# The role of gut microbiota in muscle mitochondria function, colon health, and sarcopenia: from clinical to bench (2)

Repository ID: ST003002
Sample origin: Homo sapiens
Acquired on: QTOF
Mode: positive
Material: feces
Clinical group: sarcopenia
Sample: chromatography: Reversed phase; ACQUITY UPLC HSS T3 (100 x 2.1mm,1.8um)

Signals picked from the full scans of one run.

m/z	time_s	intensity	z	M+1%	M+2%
351.193	212	2.4e3	1	25	-
215.175	212	2.0e3	-	-	-
184.144	213	1.8e3	-	-	-
430.264	214	1.9e3	-	-	-
323.159	214	3.0e3	1	18	-
604.353	215	2.0e4	1	18	3
609.308	215	1.1e4	1	18	4
453.343	217	3.6e3	1	19	-
475.325	217	2.6e3	-	-	-
564.359	218	8.1e4	1	16	2
569.314	218	2.6e4	1	17	3
585.287	218	3.8e3	1	20	-
442.270	218	7.9e3	1	23	-
323.159	221	2.4e3	1	24	-
345.142	221	2.4e3	1	17	-
648.380	221	2.7e4	1	19	4
653.334	221	1.1e4	1	21	5
474.290	222	1.8e3	-	-	-
608.385	224	7.5e4	1	18	3
270.182	224	3.8e4	1	10	1
613.340	224	2.3e4	1	18	3
629.313	224	3.0e3	1	28	13
252.171	225	2.0e3	1	14	-
692.405	227	2.9e4	1	20	4
697.360	227	1.1e4	1	24	4
652.411	230	5.8e4	1	20	3
657.366	230	1.5e4	1	20	5
673.339	230	2.7e3	1	25	-
736.431	232	2.6e4	1	23	5
741.386	232	9.6e3	1	23	6
379.710	232	1.8e3	2	37	-
134.060	233	1.7e3	-	-	-
235.107	234	4.2e3	1	11	-
257.090	234	3.9e3	-	-	-
696.437	235	3.9e4	1	20	4
701.391	235	9.7e3	1	23	-
717.365	235	1.8e3	-	-	-
359.714	235	1.6e3	2	37	-
229.191	237	4.4e3	1	11	-
408.126	237	1.5e5	1	10	1
780.457	237	1.9e4	1	26	5
785.412	237	8.4e3	1	23	-
815.241	237	4.2e3	1	27	-
401.724	237	2.3e3	2	37	-
399.246	237	2.0e3	2	38	-
259.202	238	1.8e3	-	-	-
740.463	240	2.4e4	1	23	4
745.417	240	5.9e3	1	26	-
379.249	240	2.7e3	2	25	-
381.727	240	2.1e3	2	44	-
824.483	242	1.4e4	1	27	6
829.438	242	5.4e3	1	28	-
421.260	242	3.0e3	2	41	-
423.737	242	2.7e3	2	44	-
564.821	244	2.1e3	2	57	-
784.488	244	1.2e4	1	25	5
789.443	244	3.3e3	1	33	-
562.343	244	2.8e3	2	50	-
401.262	244	2.6e3	2	39	-
403.740	244	2.4e3	2	36	-
146.060	245	2.1e4	1	10	-
130.065	245	2.7e3	-	-	-
868.509	246	9.5e3	1	29	7
443.272	246	3.1e3	2	37	-
873.464	246	2.9e3	1	33	-
445.750	246	2.6e3	2	46	-
359.157	246	4.7e3	1	18	-
584.356	247	4.0e3	2	47	-
243.090	247	3.4e3	-	-	-
586.834	247	3.1e3	2	59	-
828.514	248	6.4e3	1	29	-
833.469	248	2.0e3	1	29	-
423.275	248	1.8e3	2	42	-
337.175	249	3.8e3	1	17	-
182.081	249	3.4e3	-	-	-
633.177	249	4.1e3	1	26	-
449.144	249	2.0e3	1	23	-
611.196	250	9.5e3	1	21	5
912.534	250	4.5e3	1	29	-
607.311	250	3.1e3	1	35	-
465.286	250	2.0e3	2	51	-
917.489	250	1.8e3	1	43	-
649.150	250	1.7e3	1	30	-
467.763	250	1.9e3	2	47	-
606.369	251	5.4e3	2	61	-
608.847	251	4.9e3	2	60	-
284.197	251	4.3e3	1	12	-
395.197	252	6.8e3	1	22	-
198.160	252	3.8e3	1	12	-
872.540	252	3.0e3	1	35	-
312.144	252	2.4e3	1	20	-
445.288	252	2.0e3	2	46	-
447.766	252	1.6e3	2	39	-
628.382	253	9.7e3	2	56	-
630.860	253	8.3e3	2	55	-
487.299	253	2.5e3	2	51	-
633.337	253	2.0e3	2	68	-
335.198	254	7.3e3	1	17	-
489.777	254	2.1e3	2	49	-
956.560	254	1.9e3	1	43	-
650.395	256	1.3e4	2	57	-
652.873	256	1.2e4	2	54	-
655.350	256	2.7e3	2	66	-
467.301	256	1.7e3	2	43	-
660.859	256	1.6e3	2	59	-
511.790	257	1.7e3	2	41	-
218.212	257	1.1e4	1	10	-
312.144	257	2.0e3	1	18	-
672.408	258	1.5e4	2	62	-
674.886	258	1.4e4	2	57	-
677.363	258	3.3e3	2	57	-
682.872	258	2.0e3	2	57	-
455.159	259	6.8e3	1	20	28
694.422	261	1.6e4	2	63	-
696.899	261	1.4e4	2	64	-
699.376	261	3.4e3	2	65	-
704.886	261	2.1e3	2	66	-
185.115	262	5.8e4	1	5	1
163.133	262	9.7e3	1	8	-
107.070	262	3.6e3	-	-	-
261.101	262	3.6e3	1	12	-
468.248	263	4.9e3	1	27	-
721.390	263	3.1e3	2	65	-
716.435	263	1.6e4	2	66	-
718.912	263	1.4e4	2	66	-
89.060	263	3.5e3	-	-	-
726.899	263	2.3e3	2	65	-
359.157	263	1.8e3	-	-	-
738.448	265	1.9e4	2	64	-
740.926	265	1.4e4	2	63	-
448.342	265	4.4e3	1	22	-
743.402	265	3.4e3	2	61	-
262.238	265	2.7e3	1	18	-
748.911	265	2.2e3	2	75	-
281.005	266	5.7e3	1	11	7
760.461	267	1.6e4	2	71	-
762.938	267	1.3e4	2	68	-
765.415	268	3.2e3	2	58	-
770.925	268	2.2e3	2	63	-
237.154	269	5.1e4	1	10	1
178.117	269	1.5e4	1	10	-
259.135	269	7.3e3	1	13	-
473.299	269	5.1e3	1	24	-
787.428	269	2.4e3	2	71	-
782.474	270	1.4e4	2	69	-
784.952	270	1.1e4	2	77	-
177.110	270	6.5e3	-	-	-
210.112	270	1.7e3	-	-	-
806.964	271	8.7e3	2	77	-
809.441	271	2.2e3	2	64	-
804.486	271	1.1e4	2	79	-
826.499	273	8.2e3	2	79	-
828.977	273	6.5e3	2	72	-
418.212	274	1.1e4	1	20	3
848.512	274	5.8e3	2	85	-
850.990	275	5.2e3	2	75	-
340.133	275	1.8e3	-	-	-
181.024	276	3.4e3	-	-	-
455.159	276	5.0e3	1	21	31
341.147	276	4.9e3	1	15	-
448.342	276	4.2e3	1	25	-
430.331	276	3.2e3	1	27	-
216.033	276	2.2e3	-	-	-
319.165	277	1.0e4	1	16	3
229.141	277	7.1e3	1	12	-
303.171	277	5.7e3	1	16	-
873.002	277	3.3e3	2	95	-
870.525	277	3.1e3	2	95	-
343.162	277	1.7e3	1	21	-
207.159	277	4.9e3	1	11	-
895.016	278	2.3e3	2	95	-
892.538	279	2.9e3	2	88	-
914.551	280	2.0e3	2	86	-
594.332	281	9.1e3	-	-	-
629.267	283	2.8e3	1	30	18
591.319	284	9.4e5	1	34	7
613.298	284	1.1e4	1	26	13
319.165	289	9.7e3	1	15	-
340.133	289	1.3e4	1	13	-
362.114	289	4.7e3	1	18	-
621.327	290	2.8e3	1	37	-
333.181	295	9.9e3	1	15	-
340.133	296	9.6e3	1	14	-
387.189	296	5.4e3	1	17	-
362.114	296	3.5e3	1	19	-
439.165	297	2.1e5	1	19	26
207.092	297	3.4e3	1	15	-
421.154	297	1.9e3	1	20	30
453.143	300	2.2e3	1	29	32
607.311	300	1.7e3	1	36	-
396.271	302	1.8e3	-	-	-
621.327	304	4.6e3	1	33	13
333.181	305	2.0e3	-	-	-
130.108	307	2.3e3	-	-	-
494.293	307	1.9e3	1	23	-
307.096	309	4.8e4	1	6	3
243.134	309	1.0e4	1	7	-
329.077	309	2.9e3	-	-	-
605.332	311	2.7e3	1	37	12
333.181	312	2.5e3	1	22	-
376.094	315	3.8e4	1	10	3
729.198	315	2.8e4	1	23	8
354.113	315	1.1e5	1	10	2
125.107	315	6.5e3	1	9	-
392.067	315	6.5e3	1	13	8
680.271	316	6.1e3	1	33	7
321.181	317	6.5e3	1	17	-
343.141	317	1.7e3	-	-	-
180.102	317	4.5e4	1	7	-
305.186	317	2.6e4	1	12	3
327.168	317	2.0e4	1	13	-
631.346	317	1.9e4	1	27	5
303.170	317	4.9e3	-	-	-
625.358	317	4.2e3	1	31	-
609.363	317	2.1e3	1	35	-
607.347	317	2.0e3	1	35	-
210.113	320	4.3e3	-	-	-
246.243	321	8.4e3	1	15	-
195.039	321	2.0e3	-	-	-
180.102	322	4.4e4	1	7	-
327.168	322	2.3e4	1	13	2
631.345	322	2.2e4	1	29	4
305.186	322	2.0e4	1	13	-
547.327	322	9.1e3	1	28	10
625.358	322	3.2e3	1	36	-
609.363	322	2.5e3	1	32	-
607.347	322	1.7e3	1	34	-
545.311	323	1.9e3	1	30	-
276.159	324	1.1e4	1	15	-
274.144	325	2.1e3	1	23	-
290.269	326	2.8e3	1	18	-
301.154	327	4.2e3	1	18	-
772.472	328	1.7e3	2	60	-
783.478	328	2.2e3	2	47	-
794.485	329	1.8e3	2	55	-
805.492	329	2.0e3	2	51	-
804.253	330	1.7e3	2	68	-
816.499	330	2.1e3	2	57	-
439.165	331	7.2e4	1	16	24
421.153	331	4.7e3	1	20	22
827.756	331	2.1e3	-	-	-
827.505	331	2.1e3	2	54	-
461.146	331	2.0e3	1	26	34
207.092	331	1.7e3	-	-	-
838.511	331	2.0e3	2	61	-
849.518	332	2.2e3	2	59	-
859.285	332	1.8e3	2	55	-
860.525	333	2.0e3	2	64	-
871.531	333	1.9e3	2	66	-
395.197	334	1.3e4	1	20	-
882.537	334	2.1e3	2	58	-
397.211	334	2.0e3	-	-	-
904.551	335	1.7e3	2	62	-
272.128	335	2.0e3	1	14	-
475.232	336	2.5e3	1	24	-
128.027	338	3.6e3	-	-	-
473.216	339	4.1e3	1	23	-
379.296	343	1.7e4	1	18	3
383.327	345	3.5e3	1	22	-
335.160	346	1.8e4	1	14	3
302.162	346	4.1e3	1	22	-
319.165	348	7.0e3	1	17	5
266.173	348	2.4e3	-	-	-
226.180	348	3.2e3	-	-	-
353.230	353	2.3e3	1	24	-
272.186	353	7.0e3	1	10	-
294.167	353	3.9e3	1	13	-
457.221	353	3.8e3	1	25	-
331.165	360	2.1e3	-	-	-
381.311	366	1.7e3	1	24	-
301.155	367	1.5e5	1	21	-
601.301	367	1.1e4	-	-	-
602.307	367	7.8e3	1	30	-
623.283	367	2.6e3	1	42	-
323.136	368	6.8e3	1	18	-
633.327	369	9.2e3	1	28	-
333.182	369	8.7e4	1	13	1
418.212	371	3.2e3	1	25	-
601.301	372	1.0e4	1	52	16
394.343	372	3.3e3	1	23	-
623.282	372	2.1e3	1	36	-
839.370	373	6.7e3	1	36	10
517.243	373	1.0e4	1	22	5
227.126	374	5.8e4	1	7	1
87.044	374	3.4e4	1	3	-
205.143	374	8.4e3	1	11	-
591.318	376	2.8e4	1	25	5
575.254	378	4.4e3	1	30	-
723.315	378	4.6e3	1	34	31
405.159	378	4.2e3	1	21	27
423.171	379	2.8e5	1	18	26
207.092	379	7.4e3	1	16	-
274.275	380	1.1e5	1	10	1
318.301	384	4.3e4	1	15	1
589.301	386	1.3e4	1	28	-
362.326	388	5.3e3	1	20	-
575.254	389	2.1e3	1	30	-
418.213	390	8.1e4	1	17	-
303.170	390	3.4e3	1	16	-
442.210	390	2.5e3	1	25	-
420.226	390	6.2e3	1	20	-
295.144	390	3.3e3	1	21	-
499.232	398	1.0e4	1	21	4
423.321	398	6.7e3	1	24	-
445.303	398	5.2e3	1	25	-
250.177	398	3.9e3	1	15	-
228.196	398	9.2e3	-	-	-
437.149	399	2.8e4	1	16	24
459.130	399	3.5e3	1	21	28
207.092	399	2.0e3	1	15	-
613.230	405	2.3e3	1	29	-
573.239	406	3.1e3	1	35	-
557.244	408	9.0e3	1	28	-
292.235	413	3.6e4	1	14	-
185.115	413	2.2e3	-	-	-
291.229	413	1.9e3	-	-	-
319.190	415	3.1e3	1	19	-
595.346	424	6.6e3	1	26	5
617.327	424	1.7e3	1	33	-
323.128	426	3.3e3	-	-	-
324.138	429	2.9e4	1	12	3
346.120	429	8.4e3	1	14	-
669.249	429	1.9e3	1	31	-
303.171	430	1.8e3	1	16	-
593.333	430	7.2e4	1	23	-
615.315	430	1.8e4	1	25	-
591.319	433	1.9e5	1	28	-
613.298	433	1.8e3	-	-	-
391.284	434	5.9e3	1	22	-
413.266	434	4.9e3	1	22	-
621.327	435	1.8e3	1	27	-
288.289	435	1.7e3	1	20	-
302.306	436	5.4e4	1	12	1
380.316	437	1.0e4	1	19	-
443.287	437	3.9e3	1	22	-
421.306	437	2.1e3	1	27	-
346.332	438	1.1e4	1	18	-
185.115	439	2.1e3	-	-	-
369.348	440	2.2e3	1	25	-
415.212	441	7.1e3	1	19	-
515.234	442	2.0e4	1	22	4
443.288	444	5.8e3	1	20	-
421.306	444	5.7e3	1	23	-
403.295	444	4.4e3	1	27	-
575.255	445	1.2e4	1	29	6
466.202	445	5.9e3	1	22	-
597.236	445	4.5e3	1	25	-
357.279	447	1.8e4	1	20	2
613.231	447	1.4e4	1	25	4
807.572	447	2.4e3	1	39	-
573.239	448	5.2e3	1	29	-
553.210	448	3.9e3	1	29	-
531.228	449	1.8e3	1	33	-
581.239	450	2.0e3	1	48	-
286.274	451	3.4e3	1	16	-
393.287	454	1.1e5	1	14	1
376.260	454	3.4e4	1	15	2
398.242	454	2.4e4	1	15	2
300.290	454	1.2e4	1	17	-
282.279	454	4.5e3	1	18	-
773.491	454	4.1e3	1	36	-
675.541	454	2.8e3	1	30	-
406.331	455	2.8e3	1	22	-
888.519	458	4.9e3	1	42	9
803.544	459	2.3e5	1	48	8
413.267	459	2.3e4	1	17	2
373.274	459	1.9e4	1	18	-
819.515	459	8.2e3	1	39	12
429.240	459	5.2e3	1	19	6
391.285	459	1.3e5	1	18	-
798.587	459	3.9e4	1	40	6
408.310	459	2.9e3	1	21	-
355.263	460	6.8e3	1	23	-
559.259	460	2.1e3	1	39	-
135.081	463	1.7e3	-	-	-
415.213	464	1.2e5	1	16	2
432.239	464	7.3e4	1	16	2
437.193	464	1.3e4	1	18	3
119.085	464	6.9e3	1	8	-
453.167	464	4.1e3	1	24	-
281.139	464	2.7e3	1	17	-
799.511	467	1.6e4	1	38	14
406.295	467	1.4e4	1	21	3
389.269	467	3.8e3	1	26	-
411.250	467	3.2e3	1	26	-
466.352	467	2.6e3	1	26	-
371.258	467	2.5e3	1	24	-
457.303	467	1.9e3	1	30	-
302.306	470	3.0e3	1	18	-
304.300	474	2.6e3	1	22	-
557.244	475	1.4e4	1	24	4
98.975	475	8.1e3	-	-	-
87.044	475	2.3e3	-	-	-
579.226	475	4.2e3	1	25	-
589.234	476	5.4e3	1	33	-
324.290	476	1.9e3	1	22	-
140.002	476	1.7e3	-	-	-
415.212	477	9.8e3	1	19	-
437.193	477	3.3e3	1	21	-
440.277	480	5.1e3	1	17	-
